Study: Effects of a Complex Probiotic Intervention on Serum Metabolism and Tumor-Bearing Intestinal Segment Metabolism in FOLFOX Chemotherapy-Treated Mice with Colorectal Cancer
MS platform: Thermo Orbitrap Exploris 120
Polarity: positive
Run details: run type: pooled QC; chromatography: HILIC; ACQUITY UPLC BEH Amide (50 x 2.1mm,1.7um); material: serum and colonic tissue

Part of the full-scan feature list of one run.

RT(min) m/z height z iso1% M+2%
3.30 284.972 1.1e6 - - -
3.30 448.978 6.7e5 - - -
3.31 744.979 2.8e6 - - -
3.31 990.988 2.1e6 - - -
3.31 829.005 8.7e5 - - -
3.31 299.009 7.7e5 - - -
3.31 82.664 7.6e5 - - -
3.31 91.776 6.5e5 - - -
3.31 962.468 6.3e5 - - -
3.32 1153.993 3.6e6 1 30 -
3.32 1130.534 3.2e6 - - -
3.32 1072.491 3.0e6 1 26 -
3.32 666.986 1.4e6 - - -
3.32 500.991 1.3e6 - - -
3.32 85.889 1.2e6 - - -
3.32 664.998 1.1e6 - - -
3.32 146.019 7.0e5 - - -
3.32 135.003 6.5e5 - - -
3.33 1183.015 3.4e6 1 18 -
3.33 1142.515 3.3e6 - - -
3.33 1113.491 2.7e6 2 99 -
3.33 1171.538 2.5e6 2 147 -
3.33 1154.494 2.1e6 - - -
3.33 111.892 2.1e6 - - -
3.33 76.778 1.8e6 - - -
3.33 72.222 1.7e6 - - -
3.33 75.558 1.7e6 - - -
3.33 81.333 1.6e6 - - -
3.33 84.669 1.5e6 - - -
3.33 1183.515 1.5e6 - - -
3.33 584.983 1.4e6 - - -
3.33 105.443 1.3e6 - - -
3.33 93.781 1.3e6 - - -
3.33 543.982 1.1e6 - - -
3.33 90.445 1.1e6 - - -
3.33 89.114 1.0e6 - - -
3.33 486.488 1.0e6 - - -
3.33 418.988 1.0e6 - - -
3.33 582.995 9.9e5 - - -
3.33 625.985 9.8e5 - - -
3.33 80.002 9.8e5 - - -
3.33 121.004 8.7e5 - - -
3.33 95.000 8.7e5 - - -
3.33 228.022 7.1e5 - - -
3.33 99.556 6.4e5 - - -
3.33 78.220 5.8e5 - - -
3.33 76.833 4.9e5 - - -
3.33 435.980 4.7e5 - - -
3.33 96.443 4.3e5 - - -
3.34 87.220 3.4e6 - - -
3.34 662.976 2.5e6 - - -
3.34 96.332 2.3e6 - - -
3.34 597.512 1.7e6 - - -
3.34 254.983 1.2e6 - - -
3.34 72.277 6.1e5 - - -
3.35 516.987 3.3e6 - - -
3.35 1043.469 2.3e6 - - -
3.35 1084.472 2.1e6 - - -
3.35 920.965 1.9e6 - - -
3.35 824.971 1.5e6 - - -
3.35 106.996 1.2e6 - - -
3.35 555.000 8.8e5 - - -
3.35 271.973 6.3e5 - - -
3.36 633.454 3.6e6 - - -
3.36 1013.947 3.5e6 - - -
3.36 742.968 3.4e6 - - -
3.36 498.469 3.2e6 2 32 -
3.36 850.442 3.2e6 - - -
3.36 984.926 3.0e6 - - -
3.36 592.453 2.6e6 2 38 -
3.36 1078.910 2.5e6 - - -
3.36 809.442 2.3e6 2 153 -
3.36 1095.949 2.3e6 - - -
3.36 891.444 2.1e6 2 136 -
3.36 973.447 2.0e6 2 91 -
3.36 1066.927 1.9e6 - - -
3.36 868.960 1.5e6 - - -
3.36 1055.451 1.5e6 2 87 -
3.36 985.428 1.3e6 - - -
3.36 906.974 1.1e6 - - -
3.36 89.883 9.1e5 - - -
3.36 128.948 7.7e5 - - -
3.36 688.960 4.3e5 - - -
3.37 943.924 3.6e6 - - -
3.37 704.951 3.5e6 1 19 -
3.37 902.923 3.5e6 - - -
3.37 674.456 3.5e6 2 54 -
3.37 873.902 3.1e6 1 25 -
3.37 540.948 3.1e6 1 15 -
3.37 468.946 3.0e6 - - -
3.37 144.985 3.0e6 - - -
3.37 955.905 2.9e6 1 30 -
3.37 768.439 2.8e6 2 47 -
3.37 996.907 2.7e6 - - -
3.37 551.451 2.6e6 - - -
3.37 686.436 2.5e6 - - -
3.37 1025.927 2.5e6 - - -
3.37 727.438 2.4e6 - - -
3.37 510.450 2.4e6 2 31 -
3.37 645.435 2.3e6 - - -
3.37 104.997 2.1e6 - - -
3.37 974.924 2.1e6 - - -
3.37 1037.908 2.1e6 - - -
3.37 1160.913 2.0e6 - - -
3.37 862.424 1.9e6 - - -
3.37 739.418 1.9e6 - - -
3.37 780.420 1.7e6 - - -
3.37 821.422 1.7e6 - - -
3.37 458.945 1.6e6 - - -
3.37 604.434 1.6e6 2 48 -
3.37 563.432 1.5e6 - - -
3.37 698.417 1.5e6 - - -
3.37 944.426 1.4e6 - - -
3.37 870.939 1.2e6 - - -
3.37 952.941 1.2e6 - - -
3.37 892.920 1.0e6 - - -
3.37 739.910 1.0e6 - - -
3.37 71.660 1.0e6 - - -
3.37 80.771 9.5e5 - - -
3.37 518.966 9.1e5 - - -
3.37 481.429 8.8e5 - - -
3.37 1056.929 7.8e5 - - -
3.39 728.913 3.5e6 1 16 -
3.39 533.909 3.5e6 - - -
3.39 810.915 3.3e6 1 18 -
3.39 627.893 3.2e6 - - -
3.39 492.908 3.2e6 - - -
3.39 462.031 3.1e6 - - -
3.39 709.896 2.8e6 - - -
3.39 791.899 2.7e6 1 38 -
3.39 544.034 2.5e6 - - -
3.39 646.912 2.5e6 - - -
3.39 684.926 2.2e6 - - -
3.39 803.880 2.0e6 - - -
3.39 856.862 2.0e6 - - -
3.39 380.028 2.0e6 - - -
3.39 926.885 1.9e6 - - -
3.39 680.875 1.8e6 - - -
3.39 403.988 1.8e6 - - -
3.39 774.859 1.8e6 - - -
3.39 721.877 1.8e6 - - -
3.39 885.883 1.8e6 - - -
3.39 812.897 1.6e6 - - -
3.39 844.881 1.6e6 - - -
3.39 639.874 1.6e6 - - -
3.39 762.878 1.5e6 - - -
3.39 766.929 1.3e6 - - -
3.39 616.414 1.3e6 - - -
3.39 522.430 1.3e6 - - -
3.39 376.942 1.2e6 - - -
3.39 706.932 1.2e6 - - -
3.39 788.936 1.1e6 - - -
3.39 1020.868 1.1e6 - - -
3.39 657.416 1.0e6 - - -
3.39 624.930 9.7e5 - - -
3.39 827.840 9.7e5 - - -
3.39 575.413 9.0e5 - - -
3.39 976.903 8.8e5 - - -
3.39 916.881 8.8e5 - - -
3.39 534.411 7.9e5 - - -
3.39 894.901 7.5e5 - - -
3.39 542.927 6.2e5 - - -
3.39 872.921 5.6e5 - - -
3.39 344.985 5.0e5 - - -
3.40 321.986 2.5e6 - - -
3.40 545.890 2.1e6 - - -
3.40 692.856 1.9e6 - - -
3.40 598.872 1.7e6 - - -
3.40 210.956 1.5e6 - - -
3.40 216.022 1.5e6 - - -
3.40 730.894 1.4e6 - - -
3.40 516.869 1.3e6 - - -
3.40 463.887 1.3e6 - - -
3.40 651.853 1.2e6 - - -
3.40 564.909 1.2e6 - - -
3.40 733.856 1.2e6 - - -
3.40 557.871 1.1e6 - - -
3.40 451.907 1.1e6 - - -
3.40 361.979 9.4e5 - - -
3.40 652.847 8.9e5 - - -
3.40 708.883 8.6e5 - - -
3.40 752.875 8.5e5 - - -
3.40 648.891 8.5e5 - - -
3.40 745.838 8.4e5 - - -
3.40 569.851 8.0e5 - - -
3.40 670.872 7.3e5 - - -
3.40 482.906 7.2e5 - - -
3.40 459.921 7.2e5 - - -
3.40 734.850 7.0e5 - - -
3.40 460.925 6.5e5 - - -
3.40 896.880 6.2e5 - - -
3.40 790.888 6.1e5 - - -
3.40 443.982 6.1e5 - - -
3.40 279.975 5.8e5 - - -
3.41 364.008 3.4e6 - - -
3.41 422.050 2.4e6 - - -
3.41 446.011 2.1e6 - - -
3.41 504.053 1.7e6 - - -
3.41 610.852 1.6e6 - - -
3.41 404.002 1.5e6 - - -
